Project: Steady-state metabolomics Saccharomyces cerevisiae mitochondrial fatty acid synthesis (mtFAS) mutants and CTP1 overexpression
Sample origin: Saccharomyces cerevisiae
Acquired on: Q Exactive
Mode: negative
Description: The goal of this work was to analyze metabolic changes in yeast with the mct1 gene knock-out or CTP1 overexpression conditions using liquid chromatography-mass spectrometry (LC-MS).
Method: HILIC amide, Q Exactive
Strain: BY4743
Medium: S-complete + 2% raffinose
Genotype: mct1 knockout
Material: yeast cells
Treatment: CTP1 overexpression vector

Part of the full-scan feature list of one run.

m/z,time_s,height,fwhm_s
159.031,157,8.6e6,4
143.037,157,8.3e6,8
117.021,157,8.1e6,2
108.021,157,6.5e6,3
141.021,157,6.5e6,4
121.028,157,5.1e6,2
144.021,157,3.9e6,4
118.005,157,3.9e6,4
145.016,157,3.7e6,2
144.044,157,3.6e6,4
186.042,157,3.2e6,5
133.016,157,2.8e6,3
135.020,157,2.7e6,12
156.032,157,2.5e6,6
94.005,157,2.1e6,4
175.026,157,2.0e6,5
168.032,157,1.8e6,6
163.026,157,1.5e6,13
194.047,157,1.5e6,7
157.016,157,1.4e6,7
134.000,157,1.3e6,5
184.027,157,1.3e6,6
130.029,157,1.6e6,2
310.098,158,2.9e6,5
316.104,158,1.4e6,5
144.032,158,1.3e6,9
215.058,158,1.6e6,8
134.895,158,7.5e6,2
179.035,158,1.6e6,6
315.100,159,7.3e6,4
145.087,159,1.8e6,6
427.322,159,1.5e6,3
141.021,159,5.1e6,2
132.021,159,3.9e6,6
124.016,159,2.9e6,5
145.016,159,2.6e6,2
140.026,159,1.8e6,5
148.016,159,1.6e6,9
158.047,159,8.7e6,5
237.090,159,8.2e6,3
